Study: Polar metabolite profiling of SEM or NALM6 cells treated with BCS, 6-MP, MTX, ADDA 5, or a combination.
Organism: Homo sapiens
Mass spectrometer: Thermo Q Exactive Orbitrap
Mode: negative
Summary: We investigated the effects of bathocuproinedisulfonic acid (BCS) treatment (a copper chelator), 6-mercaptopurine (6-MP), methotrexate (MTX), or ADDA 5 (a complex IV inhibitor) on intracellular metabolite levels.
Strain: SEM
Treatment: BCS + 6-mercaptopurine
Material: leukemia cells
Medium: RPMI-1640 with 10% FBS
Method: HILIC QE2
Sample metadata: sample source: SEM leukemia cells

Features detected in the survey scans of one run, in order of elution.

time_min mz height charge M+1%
18.73 246.898 1.2e6 - -
18.73 164.979 5.1e5 - -
18.73 845.729 3.7e5 - -
18.73 150.964 2.2e5 - -
18.76 80.012 1.6e6 - -
18.76 336.901 1.4e6 - -
18.76 908.711 1.3e6 - -
18.76 877.711 1.3e6 - -
18.76 286.890 1.2e6 - -
18.76 180.927 1.2e6 - -
18.76 162.954 8.1e5 - -
18.76 190.956 6.6e5 - -
18.76 228.942 6.5e5 - -
18.76 983.676 5.4e5 - -
18.76 458.827 5.3e5 - -
18.76 860.050 4.7e5 - -
18.76 220.919 4.5e5 - -
18.76 666.783 3.5e5 - -
18.76 162.970 3.5e5 - -
18.76 732.094 3.4e5 - -
18.76 122.964 3.2e5 - -
18.76 653.797 3.1e5 - -
18.76 383.889 2.4e5 - -
18.76 803.406 2.3e5 - -
18.76 79.865 2.3e5 - -
18.76 162.972 2.1e5 - -
18.76 567.831 2.0e5 - -
18.76 349.390 1.9e5 - -
18.78 588.836 3.7e5 - -
18.78 314.900 2.7e6 - -
18.78 791.743 2.0e6 - -
18.78 401.370 1.8e6 1 6
18.78 897.707 1.4e6 - -
18.78 507.836 1.1e6 - -
18.78 864.722 1.0e6 - -
18.78 482.871 9.9e5 - -
18.78 352.863 9.3e5 - -
18.78 162.967 6.9e5 - -
18.78 686.280 6.1e5 2 81
18.78 739.261 5.7e5 - -
18.78 123.972 5.3e5 - -
18.78 838.061 4.4e5 - -
18.78 288.887 3.8e5 - -
18.78 845.228 3.2e5 - -
18.78 103.414 2.3e5 - -
18.78 931.193 2.3e5 - -
18.78 866.724 2.2e5 - -
18.78 156.956 2.0e5 - -
18.78 222.916 1.9e5 - -
18.80 269.958 1.5e6 1 7
18.80 480.853 9.3e5 - -
18.80 560.317 7.0e5 2 46
18.80 633.296 5.8e5 - -
18.80 402.884 3.4e5 - -
18.80 580.313 3.0e5 - -
18.80 498.819 2.9e5 - -
18.81 270.942 2.7e6 1 8
18.81 579.811 2.5e6 1 11
18.81 771.747 2.5e6 - -
18.81 652.791 2.4e6 - -
18.81 310.935 2.3e6 - -
18.81 348.388 2.2e6 - -
18.81 368.384 2.0e6 2 59
18.81 453.850 1.9e6 - -
18.81 277.925 1.6e6 - -
18.81 416.899 1.5e6 - -
18.81 758.757 1.4e6 1 18
18.81 526.828 1.0e6 - -
18.81 950.690 6.6e5 - -
18.81 522.863 5.7e5 - -
18.81 362.891 5.6e5 - -
18.81 244.963 5.4e5 - -
18.81 825.230 4.9e5 - -
18.81 91.639 4.7e5 - -
18.81 99.006 3.3e5 - -
18.81 122.974 3.3e5 - -
18.81 489.853 2.9e5 - -
18.81 692.785 2.9e5 - -
18.81 394.852 2.9e5 - -
18.81 895.372 2.7e5 - -
18.81 673.798 2.5e5 - -
18.81 620.815 2.3e5 - -
18.81 683.777 1.9e5 - -
18.83 402.872 1.4e6 - -
18.83 295.907 2.0e6 - -
18.83 312.914 2.0e6 - -
18.83 844.726 1.9e6 - -
18.83 164.965 1.2e6 - -
18.83 296.908 9.6e5 1 10
18.83 184.969 8.2e5 - -
18.83 343.897 7.7e5 - -
18.83 719.265 6.8e5 2 103
18.83 826.733 5.6e5 - -
18.83 683.443 4.4e5 - -
18.83 767.417 3.9e5 - -
18.83 420.864 2.8e5 - -
18.83 79.865 2.8e5 - -
18.83 792.745 2.8e5 - -
18.83 449.861 2.7e5 - -
18.83 211.954 2.7e5 - -
18.83 243.979 2.5e5 - -
18.83 134.974 2.1e5 - -
18.83 123.005 2.0e5 - -
18.83 865.729 1.9e5 - -
18.85 666.282 6.5e5 1 20
18.85 484.851 2.9e5 - -
18.85 82.975 1.2e6 - -
18.85 392.855 8.3e5 - -
18.85 802.740 6.5e5 - -
18.85 508.835 6.3e5 - -
18.85 295.405 6.3e5 - -
18.85 237.932 5.9e5 - -
18.85 754.086 4.8e5 - -
18.85 772.248 4.7e5 - -
18.85 185.977 4.7e5 - -
18.85 334.913 4.4e5 - -
18.85 873.381 4.3e5 - -
18.85 272.921 4.1e5 - -
18.85 82.973 2.7e5 - -
18.85 454.352 2.7e5 - -
18.85 294.918 2.6e5 - -
18.85 375.923 2.3e5 - -
18.85 860.385 2.1e5 - -
18.85 165.974 2.0e5 - -
18.87 696.773 3.1e5 - -
18.88 140.979 2.5e6 - -
18.88 163.965 1.4e6 - -
18.88 255.233 1.2e6 1 22
18.88 825.732 1.1e6 - -
18.88 970.687 9.0e5 - -
18.88 189.944 8.9e5 - -
18.88 171.961 7.5e5 - -
18.88 228.923 6.0e5 - -
18.88 789.407 5.4e5 - -
18.88 548.829 4.8e5 - -
18.88 315.402 3.8e5 2 55
18.88 739.761 3.1e5 - -
18.88 898.709 3.1e5 - -
18.88 654.792 2.7e5 - -
18.88 225.969 2.7e5 - -
18.88 268.909 2.2e5 - -
18.88 103.414 2.2e5 - -
18.88 760.758 1.9e5 - -
18.90 613.301 6.7e5 - -
18.90 400.841 4.7e5 - -
18.90 376.907 1.9e6 1 8
18.90 203.987 1.0e6 - -
18.90 309.951 9.9e5 - -
18.90 144.977 8.8e5 - -
18.90 162.955 8.7e5 - -
18.90 228.920 7.7e5 - -
18.90 296.919 5.8e5 - -
18.90 334.875 4.8e5 - -
18.90 190.944 4.8e5 - -
18.90 294.886 4.2e5 - -
18.90 792.245 3.9e5 - -
18.90 124.973 3.4e5 - -
18.90 354.859 3.4e5 - -
18.90 440.829 2.2e5 - -
18.90 564.792 2.1e5 - -
18.90 294.890 2.0e5 - -
18.93 206.951 2.1e6 - -
18.93 96.988 2.0e6 - -
18.93 256.927 7.9e5 - -
18.93 162.907 4.3e5 - -
18.93 468.855 3.6e5 - -
18.93 163.995 2.6e5 - -
18.93 127.005 2.2e5 - -
18.93 408.884 2.1e5 - -
18.93 789.741 2.0e5 - -
18.95 228.842 3.1e5 - -
18.98 188.931 2.6e5 - -
19.00 122.964 2.8e5 - -
19.07 162.955 4.9e5 - -
19.07 122.974 2.5e5 - -
19.07 229.022 2.0e5 - -
19.10 127.005 2.0e5 - -
19.15 163.017 2.0e5 - -
19.17 162.955 3.0e5 - -
19.27 94.981 2.0e6 - -
19.29 946.669 2.3e5 - -
19.29 640.782 2.2e5 - -
19.29 746.746 2.0e5 - -
19.31 673.769 2.0e5 1 24
19.32 408.855 4.1e5 - -
19.32 355.873 3.7e5 1 11
19.32 840.704 3.3e5 - -
19.32 375.869 3.0e5 1 11
19.34 628.773 3.6e5 - -
19.34 734.737 2.8e5 - -
19.34 562.800 2.7e5 1 7
19.34 856.678 2.2e5 - -
19.37 310.878 2.1e6 1 3
19.37 416.842 1.5e6 1 5
19.37 350.870 1.5e6 1 4
19.37 456.835 7.2e5 - -
19.37 522.806 4.4e5 1 8
19.37 284.898 2.0e5 - -
19.39 538.780 3.0e5 - -
19.39 644.747 2.2e5 1 22
19.39 178.935 1.9e6 - -
19.39 111.010 4.1e5 - -
19.39 472.809 4.0e5 - -
19.39 424.829 2.2e5 1 23
19.41 432.816 6.8e5 1 8
19.41 366.844 6.7e5 - -
19.42 554.755 2.3e5 1 5
19.44 326.852 1.0e6 1 4
19.44 488.782 3.0e5 1 6
19.45 448.790 5.3e5 1 9
19.47 382.818 6.1e5 - -
19.47 570.729 2.1e5 1 7
19.49 260.880 1.6e6 1 3
19.49 504.756 2.6e5 1 6
19.50 138.943 2.6e6 1 1
19.50 95.986 1.1e6 - -
19.50 182.932 6.7e5 - -
19.55 194.909 4.4e5 - -
19.60 222.886 6.1e5 - -
19.60 278.852 3.0e5 - -
19.65 95.986 1.3e6 - -
19.65 154.917 1.2e6 - -
19.65 198.906 9.2e5 - -
19.65 292.828 7.9e5 - -
19.70 376.772 1.9e5 - -
19.73 294.826 2.4e5 1 2
19.75 374.774 5.1e5 1 6
19.78 430.740 2.2e5 - -
